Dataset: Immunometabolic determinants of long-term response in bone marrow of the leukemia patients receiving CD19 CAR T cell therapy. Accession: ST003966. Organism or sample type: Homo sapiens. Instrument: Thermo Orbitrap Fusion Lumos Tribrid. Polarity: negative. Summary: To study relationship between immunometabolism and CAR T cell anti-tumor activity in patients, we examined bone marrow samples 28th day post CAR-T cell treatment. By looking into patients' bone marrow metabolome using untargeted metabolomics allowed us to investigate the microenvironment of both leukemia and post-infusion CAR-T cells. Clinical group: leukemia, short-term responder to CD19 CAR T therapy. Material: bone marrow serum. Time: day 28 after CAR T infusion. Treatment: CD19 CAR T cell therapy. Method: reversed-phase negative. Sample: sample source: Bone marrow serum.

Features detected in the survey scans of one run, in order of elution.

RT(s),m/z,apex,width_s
580,331.020,2.9e5,20
580,328.904,2.8e5,16
580,329.902,2.7e5,5
580,505.049,2.7e5,6
580,328.986,2.1e5,4
581,466.330,3.6e5,13
581,146.939,2.9e5,19
581,579.009,2.7e5,5
581,609.038,2.6e5,5
582,116.921,2.3e5,4
582,277.144,1.1e6,2
582,526.294,9.9e5,2
582,573.037,3.6e5,44
582,503.052,2.1e5,5
583,638.332,4.0e5,2
583,347.163,3.3e5,5
583,494.989,3.2e5,27
583,816.576,2.6e5,6
583,258.981,2.2e5,4
583,560.999,2.0e5,4
584,313.239,3.7e5,6
584,402.983,2.5e5,5
584,484.986,2.4e5,5
584,581.044,3.8e5,53
585,178.298,6.1e5,26
585,720.539,2.9e5,28
585,173.926,2.6e5,16
585,583.002,2.3e5,4
585,605.025,2.3e5,8
585,548.999,2.3e5,6
585,294.982,3.6e5,21
585,459.046,2.5e5,4
587,241.181,1.0e6,2
587,502.294,6.1e5,5
587,475.307,5.7e5,2
587,283.080,9.4e5,4
587,624.204,9.1e5,2
587,775.598,2.6e5,17
587,438.983,2.3e5,5
588,599.035,3.4e5,45
588,129.936,3.4e5,42
588,257.003,2.6e5,19
588,439.039,2.4e5,4
589,575.054,3.7e5,41
589,617.025,2.9e5,7
589,186.999,2.6e5,4
589,101.934,2.1e5,4
590,504.993,3.2e5,47
590,197.003,2.4e5,5
590,518.989,2.3e5,5
590,295.228,5.6e5,2
591,600.204,1.1e6,2
591,178.294,5.5e5,4
591,829.645,2.4e5,3
591,603.203,6.4e5,2
591,383.280,4.6e5,6
591,271.228,3.4e5,3
592,339.200,9.0e5,43
592,496.305,4.3e5,2
592,591.028,3.2e5,91
593,474.964,4.1e5,4
593,492.346,4.0e5,13
593,762.509,3.3e5,36
593,536.999,2.8e5,6
593,484.986,2.3e5,8
593,595.041,2.2e5,6
593,576.204,1.3e6,3
593,578.204,9.9e5,2
593,552.368,9.7e5,15
593,579.203,9.7e5,2
593,279.233,7.0e5,2
593,473.043,2.2e5,6
594,579.008,2.5e5,7
594,806.583,1.0e6,85
594,481.354,9.3e5,6
594,342.983,2.6e5,14
594,733.551,2.5e5,6
594,194.988,2.3e5,6
594,497.061,2.2e5,4
595,327.254,4.5e5,3
595,337.239,2.7e5,9
595,478.831,2.1e5,5
595,856.662,2.0e5,6
597,372.143,5.8e5,21
597,424.987,2.7e5,2
597,197.003,2.6e5,10
597,525.056,2.2e5,9
597,714.509,2.1e5,8
597,121.044,2.0e5,3
597,343.140,2.8e5,15
597,329.902,2.4e5,12
598,746.555,9.4e5,67
598,517.245,7.0e5,3
598,687.545,3.8e5,45
598,581.005,2.7e5,11
598,328.904,2.5e5,15
598,661.031,2.4e5,7
598,118.927,5.0e5,141
598,148.919,4.1e5,79
598,838.598,3.1e5,32
